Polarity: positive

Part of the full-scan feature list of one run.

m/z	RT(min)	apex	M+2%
107.048	2.56	1.8e1	-
165.988	2.56	1.0e1	-
120.019	2.56	7.1e0	-
102.093	2.58	1.0e1	-
186.954	2.60	2.1e1	-
154.993	2.60	9.8e0	-
137.060	2.60	4.1e1	-
100.506	2.60	8.1e0	-
208.946	2.60	7.1e0	-
128.953	2.61	4.6e1	-
156.964	2.62	7.2e0	-
115.965	2.65	1.0e1	-
111.019	2.66	2.2e1	-
139.029	2.67	9.1e0	-
113.966	2.68	5.2e1	-
102.091	2.68	1.7e1	-
102.019	2.70	9.1e0	-
202.108	2.71	3.2e1	-
145.929	2.72	1.0e1	-
128.953	2.74	4.2e1	-
114.975	2.74	1.1e1	-
139.987	2.75	7.1e0	-
156.971	2.77	7.1e0	-
404.148	2.79	5.0e1	-
308.088	2.79	3.2e1	-
516.228	2.79	1.8e1	-
316.172	2.79	7.1e0	-
260.158	2.80	2.5e1	-
488.127	2.80	6.1e0	-
128.950	2.81	3.8e1	-
111.018	2.81	2.0e1	-
110.017	2.82	8.1e0	-
112.015	2.83	7.1e0	-
141.962	2.85	5.0e1	-
259.042	2.86	3.8e1	-
117.935	2.86	1.3e1	-
100.506	2.89	8.1e0	-
171.990	2.90	7.1e0	-
360.210	2.91	1.5e1	-
114.967	2.92	1.1e1	-
110.018	2.92	9.1e0	-
143.035	2.92	7.1e0	-
342.204	2.94	2.7e1	-
186.957	2.94	2.4e1	-
112.019	2.94	7.1e0	-
102.091	2.95	1.3e1	-
229.157	2.99	1.5e1	-
102.015	2.99	1.1e1	-
518.236	2.99	6.1e0	-
158.002	2.99	2.6e1	-
139.026	2.99	1.0e1	-
128.952	3.01	4.4e1	-
110.014	3.01	8.1e0	-
298.094	3.05	4.2e1	-
117.935	3.05	1.0e1	-
117.958	3.06	7.1e0	-
169.978	3.06	7.0e0	-
102.089	3.07	9.1e0	-
111.022	3.08	2.4e1	-
502.119	3.08	1.9e1	-
231.172	3.09	5.0e1	-
130.967	3.09	4.7e1	-
114.971	3.09	1.1e1	-
100.504	3.09	7.1e0	-
145.932	3.10	1.1e1	-
171.994	3.10	6.5e0	-
229.153	3.11	4.1e1	-
102.095	3.11	1.2e1	-
186.956	3.12	2.3e1	-
130.007	3.14	1.1e1	-
100.509	3.14	7.1e0	-
116.071	3.15	7.3e0	-
139.023	3.15	7.1e0	-
113.963	3.16	5.4e1	-
130.966	3.18	4.4e1	-
182.965	3.19	8.3e0	-
146.059	3.20	3.7e1	-
209.093	3.22	2.1e1	-
140.958	3.22	9.1e0	-
593.185	3.23	2.8e1	-
113.059	3.23	9.1e0	-
307.165	3.24	5.4e1	-
207.060	3.24	2.9e1	-
166.085	3.25	7.1e0	-
111.984	3.27	1.5e1	-
102.008	3.27	9.1e0	-
112.956	3.30	1.1e1	-
359.229	3.31	4.6e1	-
102.085	3.31	1.3e1	-
182.964	3.31	1.1e1	-
158.004	3.32	3.2e1	-
110.021	3.32	6.1e0	-
141.960	3.34	4.6e1	-
113.964	3.35	5.7e1	-
188.066	3.37	6.1e0	-
128.950	3.37	3.9e1	-
111.982	3.38	1.4e1	-
743.209	3.38	6.1e0	-
114.974	3.39	1.1e1	-
115.967	3.39	9.9e0	-
143.961	3.39	8.6e0	-
112.960	3.40	8.1e0	-
600.163	3.40	7.1e0	-
111.016	3.41	2.2e1	-
102.012	3.41	1.1e1	-
552.253	3.42	2.2e1	-
130.007	3.43	1.5e1	-
102.092	3.43	1.4e1	-
130.967	3.44	4.6e1	-
129.032	3.47	6.1e0	-
158.001	3.48	2.5e1	-
613.148	3.48	1.0e1	-
303.136	3.48	8.1e0	-
693.073	3.48	3.2e1	-
114.970	3.48	1.2e1	-
112.961	3.48	1.1e1	-
141.961	3.50	4.3e1	-
259.104	3.53	8.9e0	-
139.985	3.53	8.1e0	-
102.096	3.54	1.2e1	-
182.972	3.55	1.2e1	-
334.030	3.56	2.5e1	-
117.089	3.56	2.1e1	-
127.076	3.56	1.2e1	-
595.798	3.56	8.1e0	-
437.170	3.58	8.9e0	-
457.099	3.59	1.8e1	-
158.003	3.59	2.6e1	-
102.015	3.59	1.3e1	-
147.046	3.59	7.1e0	-
678.056	3.60	6.1e0	-
102.090	3.61	1.4e1	-
608.100	3.62	5.5e1	-
436.171	3.62	5.1e1	-
1214.192	3.62	4.9e1	-
141.962	3.62	4.1e1	-
1216.192	3.62	2.1e1	-
112.014	3.62	1.1e1	-
149.950	3.62	8.1e0	-
579.128	3.63	5.5e1	-
603.121	3.63	3.7e1	-
130.155	3.63	1.7e1	-
694.092	3.64	2.1e1	-
102.010	3.64	9.9e0	-
436.177	3.66	4.1e1	-
130.969	3.66	4.0e1	-
178.063	3.67	1.1e1	-
143.040	3.67	7.1e0	-
449.106	3.68	5.4e1	-
202.953	3.68	7.1e0	-
110.021	3.69	1.0e1	-
159.965	3.70	1.3e1	-
115.964	3.70	9.1e0	-
773.213	3.71	2.4e1	-
147.043	3.71	1.4e1	-
142.968	3.71	6.1e0	-
186.960	3.72	3.0e1	-
437.199	3.73	3.4e1	-
156.960	3.73	7.1e0	-
114.974	3.74	1.0e1	-
145.925	3.74	9.7e0	-
128.953	3.75	4.0e1	-
113.965	3.75	5.2e1	-
141.959	3.76	4.5e1	-
727.192	3.76	2.1e1	-
139.023	3.76	7.1e0	-
186.954	3.77	2.5e1	-
158.004	3.78	2.8e1	-
265.156	3.79	4.7e1	-
451.133	3.79	1.3e1	-
680.065	3.81	5.5e1	-
1214.183	3.81	5.1e1	-
318.031	3.81	1.8e1	-
1742.385	3.81	1.4e1	-
1161.266	3.82	5.7e1	-
608.604	3.82	3.3e1	-
924.621	3.82	1.8e1	-
579.124	3.83	5.7e1	-
102.017	3.83	1.6e1	-
154.994	3.84	1.1e1	-
141.956	3.85	3.9e1	-
111.019	3.85	3.5e1	-
130.009	3.85	1.1e1	-
177.054	3.85	1.0e1	-
143.039	3.86	6.1e0	-
115.964	3.86	1.2e1	-
925.644	3.86	6.1e0	-
608.103	3.87	5.4e1	-
635.069	3.87	5.4e1	-
273.025	3.87	8.0e0	-
597.141	3.88	4.8e1	-
603.124	3.88	4.8e1	-
564.143	3.88	4.3e1	-
117.933	3.88	6.1e0	-
1146.298	3.89	4.2e1	-
600.105	3.89	2.8e1	-
1182.198	3.91	1.6e1	-
112.962	3.91	1.2e1	-
145.931	3.91	9.7e0	-
209.155	3.92	5.2e1	-
724.077	3.92	2.6e1	-
659.113	3.92	1.7e1	-
100.508	3.92	6.1e0	-
627.146	3.93	3.8e1	-
1277.231	3.94	3.0e1	-
130.004	3.94	1.3e1	-
515.137	3.95	5.0e1	-
633.135	3.95	4.4e1	-
448.079	3.95	1.0e1	-
130.970	3.96	3.6e1	-
171.992	3.96	6.8e0	-
110.017	3.97	1.7e1	-
215.128	3.97	7.1e0	-
758.192	3.98	2.8e1	-
102.014	3.98	1.2e1	-
557.242	3.98	8.1e0	-
130.966	3.99	4.1e1	-
175.147	3.99	3.0e1	-
291.176	4.00	2.8e1	-
186.960	4.01	2.5e1	-
117.938	4.01	7.1e0	-
632.283	4.02	1.5e1	-
632.632	4.03	1.5e1	-
102.092	4.03	1.3e1	-
112.013	4.03	1.0e1	-
110.019	4.04	1.3e1	-
145.929	4.04	1.0e1	-
130.969	4.05	4.2e1	-
158.004	4.05	2.7e1	-
141.960	4.06	4.6e1	-
102.096	4.06	9.1e0	-
667.096	4.07	8.1e0	-
665.083	4.08	8.9e0	-
666.076	4.08	6.1e0	-
293.064	4.11	3.5e1	-
1070.102	4.11	3.2e1	-
610.261	4.12	2.9e1	-
842.074	4.12	6.1e0	-
112.952	4.13	6.2e0	-
431.091	4.14	3.5e1	-
151.038	4.14	3.4e1	-
612.153	4.14	2.6e1	-
139.991	4.14	7.1e0	-
186.957	4.14	2.7e1	-
112.959	4.14	1.1e1	-
139.022	4.16	1.0e1	-
1130.308	4.17	3.3e1	-
310.035	4.17	2.7e1	-
1185.206	4.17	1.9e1	-
130.005	4.17	9.1e0	-
169.974	4.17	7.1e0	-
592.256	4.17	7.0e0	-
593.110	4.18	2.9e1	-
143.043	4.18	7.6e0	-
567.643	4.19	3.0e1	-
603.110	4.19	1.9e1	-
112.018	4.19	1.4e1	-
660.078	4.19	1.3e1	-
159.962	4.19	9.1e0	-
128.952	4.21	4.8e1	-
181.047	4.21	3.7e1	-
117.931	4.22	6.3e0	-
757.208	4.23	2.8e1	-
130.010	4.23	1.1e1	-
100.507	4.23	1.0e1	-
111.019	4.24	3.4e1	-
112.016	4.24	1.2e1	-
611.155	4.25	4.1e1	-
126.958	4.25	6.1e0	-
102.093	4.25	1.1e1	-
143.037	4.27	7.1e0	-
111.986	4.28	1.6e1	-
596.884	4.30	3.5e1	-
449.103	4.30	3.4e1	-
633.111	4.30	2.3e1	-
738.069	4.30	1.2e1	-
326.039	4.30	6.1e0	-
646.089	4.31	1.3e1	-
186.955	4.33	2.4e1	-
130.006	4.33	1.1e1	-
102.009	4.34	9.1e0	-
128.952	4.35	4.1e1	-
169.981	4.36	1.1e1	-
111.978	4.36	9.1e0	-
130.970	4.38	3.5e1	-
741.191	4.38	2.1e1	-
452.214	4.38	1.0e1	-
156.962	4.38	6.1e0	-
811.102	4.41	4.3e1	-
143.954	4.42	8.1e0	-
623.122	4.43	3.2e1	-
785.188	4.43	3.1e1	-
820.199	4.43	2.8e1	-
657.167	4.43	2.1e1	-
421.053	4.43	1.5e1	-
159.958	4.43	6.1e0	-
629.575	4.44	2.3e1	-
465.131	4.44	1.2e1	-
110.023	4.45	7.1e0	-
202.096	4.47	6.1e0	-
114.970	4.47	1.1e1	-
115.965	4.47	1.1e1	-
141.958	4.48	3.8e1	-
209.077	4.48	1.0e1	-
155.034	4.49	1.6e1	-
737.420	4.49	1.4e1	-
249.112	4.49	1.4e1	-
114.975	4.49	1.2e1	-
339.074	4.49	1.2e1	-
156.972	4.49	8.7e0	-
143.038	4.49	6.1e0	-
111.984	4.51	2.1e1	-
141.960	4.52	4.3e1	-
186.959	4.52	3.1e1	-
596.155	4.52	3.1e1	-
128.951	4.52	5.2e1	-
654.129	4.54	3.7e1	-
158.005	4.55	2.7e1	-
580.164	4.55	1.2e1	-
201.128	4.55	9.9e0	-
578.152	4.56	7.1e0	-
112.962	4.58	1.3e1	-
113.965	4.58	5.7e1	-
117.935	4.59	9.1e0	-
111.020	4.60	3.4e1	-
171.998	4.60	1.0e1	-
158.002	4.61	2.6e1	-
159.967	4.61	1.0e1	-
130.968	4.62	5.4e1	-
258.882	4.62	8.1e0	-
612.143	4.62	8.1e0	-
112.957	4.62	7.1e0	-
347.171	4.63	3.5e1	-
186.956	4.63	2.8e1	-
581.138	4.63	2.6e1	-
235.177	4.63	1.0e1	-
611.147	4.64	1.7e1	-
539.227	4.65	1.9e1	-
110.017	4.65	1.2e1	-
543.177	4.66	3.0e1	-
359.138	4.66	2.6e1	-
193.086	4.66	1.5e1	-
102.086	4.66	9.7e0	-
137.061	4.67	3.2e1	-
607.169	4.67	1.3e1	-
609.169	4.68	3.6e1	-
609.181	4.68	2.9e1	-
577.143	4.69	3.2e1	-
165.059	4.69	3.0e1	-
171.995	4.70	1.2e1	-
141.959	4.72	4.5e1	-
112.016	4.73	1.5e1	-
117.958	4.73	9.1e0	-
557.165	4.74	3.5e1	-
102.014	4.74	1.5e1	-
735.894	4.75	1.6e1	-
110.021	4.76	1.8e1	-
115.965	4.76	1.3e1	-
111.018	4.77	3.4e1	-
625.175	4.77	2.0e1	-
802.235	4.77	1.6e1	-
102.088	4.77	1.2e1	-
156.971	4.77	1.0e1	-
479.113	4.78	4.6e1	-
110.016	4.79	1.8e1	-
130.007	4.79	1.6e1	-
111.977	4.79	1.3e1	-
579.165	4.80	8.1e0	-
111.985	4.81	1.6e1	-
128.954	4.82	4.8e1	-
595.153	4.82	3.8e1	-
102.016	4.82	1.2e1	-
102.090	4.83	1.0e1	-
112.967	4.84	9.1e0	-
428.070	4.85	4.2e1	-
678.077	4.85	3.7e1	-
827.662	4.85	3.5e1	-
856.141	4.86	3.5e1	-
817.221	4.86	1.5e1	-
804.599	4.87	2.5e1	-
740.229	4.87	6.1e0	-
1595.330	4.88	4.3e1	-
1541.392	4.88	2.3e1	-
812.663	4.88	2.0e1	-
178.064	4.88	1.0e1	-
793.194	4.89	4.9e1	-
413.067	4.89	3.3e1	-
797.659	4.89	3.2e1	-
744.897	4.89	8.2e0	-
145.933	4.90	1.2e1	-
385.122	4.91	5.4e1	-
301.076	4.94	3.6e1	-
141.962	4.94	3.3e1	-
111.981	4.94	2.2e1	-
145.925	4.94	9.1e0	-
141.958	4.95	5.0e1	-
102.095	4.95	1.4e1	-
626.283	4.95	7.1e0	-
677.198	4.96	4.2e1	-
207.064	4.96	3.7e1	-
